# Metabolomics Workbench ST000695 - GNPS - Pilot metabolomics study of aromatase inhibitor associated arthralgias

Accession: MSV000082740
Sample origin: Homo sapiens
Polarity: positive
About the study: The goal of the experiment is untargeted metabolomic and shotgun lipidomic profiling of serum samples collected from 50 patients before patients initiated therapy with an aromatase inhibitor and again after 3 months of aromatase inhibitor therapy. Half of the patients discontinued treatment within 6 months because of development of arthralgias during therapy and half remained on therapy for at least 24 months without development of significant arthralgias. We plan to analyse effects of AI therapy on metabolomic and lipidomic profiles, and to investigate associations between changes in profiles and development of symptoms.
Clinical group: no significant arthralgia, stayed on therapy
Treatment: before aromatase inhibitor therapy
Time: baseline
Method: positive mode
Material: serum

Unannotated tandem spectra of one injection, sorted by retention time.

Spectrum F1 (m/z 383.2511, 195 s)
BEGIN PEAKS
  323.2251 100
  341.2369 36
  383.2543 82
END PEAKS

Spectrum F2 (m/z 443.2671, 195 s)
BEGIN PEAKS
  309.2116 20
  323.2263 100
  327.2221 10
  341.2356 30
  359.2526 3
  383.2462 29
  401.2568 7
  443.2670 41
END PEAKS

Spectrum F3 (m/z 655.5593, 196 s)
BEGIN PEAKS
  526.1871 10
  581.2477 7
  582.2444 37
  638.3079 100
  655.5673 6
END PEAKS

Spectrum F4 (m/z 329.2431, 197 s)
BEGIN PEAKS
  174.9834 5
  187.1124 5
  329.2448 100
END PEAKS

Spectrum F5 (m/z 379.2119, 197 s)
BEGIN PEAKS
  149.0203 41
  280.2365 3
  308.2290 20
  326.2286 100
  338.1981 21
  344.2531 7
  362.2555 54
  362.2780 20
END PEAKS

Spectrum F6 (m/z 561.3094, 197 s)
BEGIN PEAKS
  217.0178 100
  367.2870 13
  561.3135 32
END PEAKS

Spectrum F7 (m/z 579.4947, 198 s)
BEGIN PEAKS
  195.0393 16
  234.9885 12
  385.2419 15
  449.3532 16
  501.2800 26
  503.3012 4
  517.2551 13
  519.2567 13
  519.2905 17
  525.4725 22
  543.4841 22
  561.4754 71
  561.4966 14
  561.5077 9
  579.4922 100
END PEAKS

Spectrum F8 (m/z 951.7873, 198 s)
BEGIN PEAKS
  309.2130 3
  607.4907 10
  667.5200 100
  685.5156 4
  891.7637 12
  951.7968 25
END PEAKS

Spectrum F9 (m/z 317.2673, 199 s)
BEGIN PEAKS
  93.0714 16
  107.0852 13
  136.9371 29
  165.0674 16
  196.9115 17
  196.9630 46
  214.9598 12
  236.2420 19
  256.9618 33
  264.2410 27
  282.1940 21
  282.2497 24
  282.2604 21
  299.2070 21
  299.2729 21
  300.1379 37
  300.2191 100
  300.2723 38
END PEAKS

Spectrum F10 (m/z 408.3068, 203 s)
BEGIN PEAKS
  81.0201 14
  94.0268 6
  149.0242 6
  150.0888 5
  164.1033 7
  178.1194 8
  192.1350 6
  206.1526 10
  220.1667 12
  221.1750 84
  222.1828 4
  236.1612 5
  248.1633 5
  250.1780 100
  266.1720 25
  294.1684 5
  362.3035 23
  408.3092 49
END PEAKS

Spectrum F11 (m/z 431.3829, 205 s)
BEGIN PEAKS
  116.9709 5
  135.1199 5
  161.0326 6
  161.0477 4
  163.1497 6
  175.1520 6
  191.1409 3
  195.0380 28
  209.1522 7
  226.1758 7
  227.1713 5
  227.1862 5
  228.1947 11
  237.0809 40
  244.1879 10
  244.2472 8
  386.3348 9
  431.3855 100
END PEAKS

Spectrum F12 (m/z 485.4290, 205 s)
BEGIN PEAKS
  83.0834 5
  100.1128 63
  195.0390 11
  284.1750 2
  323.2264 49
  324.2310 48
  326.2875 16
  341.2387 16
  342.2292 9
  342.2508 9
  384.2503 19
  402.2617 20
  450.4005 9
  468.3507 11
  485.4279 100
END PEAKS

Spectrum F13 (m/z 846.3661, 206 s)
BEGIN PEAKS
  133.0653 4
  184.0693 6
  279.1245 5
  551.2377 23
  654.3557 4
  786.4966 4
  829.3539 100
  846.3715 52
END PEAKS

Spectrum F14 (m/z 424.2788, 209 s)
BEGIN PEAKS
  89.0608 2
  133.0870 6
  149.0231 20
  153.0059 2
  195.0395 5
  230.2494 6
  237.1486 18
  239.1473 25
  266.1533 6
  323.2250 72
  341.2363 23
  364.1935 4
  379.2163 5
  383.2422 8
  383.2699 3
  407.2781 7
  407.3373 23
  424.2814 100
END PEAKS

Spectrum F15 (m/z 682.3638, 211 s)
BEGIN PEAKS
  59.0637 2
  133.0849 2
  177.1110 1
  297.1197 1
  353.1882 5
  525.2201 1
  531.2794 1
  581.2580 1
  581.2845 4
  637.3403 29
  665.3195 3
  665.3479 1
  673.4836 5
  682.3696 100
END PEAKS

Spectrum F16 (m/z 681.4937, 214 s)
BEGIN PEAKS
  133.0883 1
  607.2323 4
  607.2587 9
  607.3906 2
  621.4606 2
  664.4500 9
  681.4987 100
END PEAKS

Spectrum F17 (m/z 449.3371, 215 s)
BEGIN PEAKS
  59.0633 100
  116.9662 4
  117.0074 4
  121.1081 4
  153.1302 4
  195.0332 9
  199.1695 7
  254.9970 4
  279.2395 14
  371.0045 7
  388.9692 12
  389.2492 12
  414.3232 9
  414.3448 9
  431.3856 7
  432.3403 6
  432.3652 4
  449.3384 89
END PEAKS

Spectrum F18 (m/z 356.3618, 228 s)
BEGIN PEAKS
  59.0633 100
  59.0776 17
  249.1880 17
  253.1481 14
  281.1624 10
  298.3056 5
  315.0324 8
  321.2825 12
  339.3362 8
  339.3543 8
END PEAKS

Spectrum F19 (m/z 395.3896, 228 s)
BEGIN PEAKS
  55.0572 11
  59.0642 8
  121.1121 11
  123.1193 4
  149.1300 8
  195.1262 9
  312.0012 18
  359.3555 6
  377.3816 19
  378.3378 61
  395.3916 100
END PEAKS

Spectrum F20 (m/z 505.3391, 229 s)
BEGIN PEAKS
  59.0621 17
  71.0889 3
  89.0581 8
  131.0697 6
  133.0839 18
  177.1100 6
  195.0390 14
  199.1273 6
  221.1418 9
  353.2232 3
  362.2199 6
  362.2279 5
  370.7398 3
  429.3582 6
  488.3734 7
  496.8792 67
  503.2951 7
  505.3409 100
END PEAKS

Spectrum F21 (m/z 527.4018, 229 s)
BEGIN PEAKS
  85.1078 3
  89.0617 5
  133.0840 8
  177.1121 8
  195.0346 2
  199.1249 2
  221.1445 5
  309.1918 3
  327.2029 6
  341.3574 2
  385.3638 3
  392.7487 10
  397.2369 2
  503.3170 3
  510.3962 3
  510.4105 2
  518.8911 56
  527.4018 100
END PEAKS

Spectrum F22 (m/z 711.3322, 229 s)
BEGIN PEAKS
  59.0664 11
  135.0639 1
  711.3322 100
END PEAKS

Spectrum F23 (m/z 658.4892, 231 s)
BEGIN PEAKS
  133.0658 2
  133.0842 1
  177.0900 22
  221.1136 2
  459.2613 6
  598.4080 5
  641.4919 1
  656.1735 1
  656.3948 1
  658.4877 100
END PEAKS

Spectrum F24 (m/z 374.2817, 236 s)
BEGIN PEAKS
  81.0715 1
  83.0865 2
  97.1069 1
  107.0902 1
  127.0724 1
  149.1290 1
  153.1290 1
  209.1988 1
  213.1823 4
  256.9696 1
  265.2549 8
  339.2900 2
  357.1057 1
  357.1988 5
  357.2665 2
  357.3047 8
  357.3444 3
  374.2819 100
END PEAKS

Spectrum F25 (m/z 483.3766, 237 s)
BEGIN PEAKS
  59.0630 2
  89.0619 8
  124.0787 6
  133.0857 8
  177.1114 6
  195.0347 3
  270.2763 2
  274.9086 2
  274.9589 4
  283.1699 4
  284.1835 16
  340.2129 3
  364.2023 6
  423.1870 3
  466.3486 8
  466.3784 12
  474.8661 69
  483.3765 100
END PEAKS

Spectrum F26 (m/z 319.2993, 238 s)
BEGIN PEAKS
  95.0852 3
  112.9240 2
  214.9563 12
  258.9733 13
  258.9972 15
  319.2959 100
END PEAKS

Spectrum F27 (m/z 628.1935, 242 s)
BEGIN PEAKS
  207.0312 4
  223.0617 21
  266.9993 15
  281.0525 15
  285.0075 4
  297.0864 9
  341.0202 14
  355.0701 84
  371.1017 100
  429.0907 17
  445.1181 25
  577.1241 3
  593.1602 6
  628.1929 54
END PEAKS

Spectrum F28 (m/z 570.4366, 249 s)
BEGIN PEAKS
  133.0643 4
  177.0905 56
  371.2129 12
  489.4650 6
  507.4803 2
  517.4614 5
  535.4724 5
  553.4864 4
  570.4359 100
END PEAKS

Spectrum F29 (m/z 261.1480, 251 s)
BEGIN PEAKS
  54.9888 6
  98.9775 100
  99.9772 12
  140.0004 31
  141.0054 9
  159.0294 88
  159.9078 5
  160.0010 19
  160.0372 44
  200.0299 11
  201.0382 5
  201.0602 25
  226.1787 12
END PEAKS

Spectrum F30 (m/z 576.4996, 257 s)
BEGIN PEAKS
  119.0847 4
  173.1251 4
  191.1485 4
  207.2153 4
  279.2310 78
  293.2533 4
  371.3242 10
  393.3155 4
  412.1960 6
  447.3611 6
  449.3696 5
  489.3882 5
  505.4310 5
  523.4619 5
  541.4631 35
  559.4662 100
  559.5136 8
  576.4936 74
END PEAKS
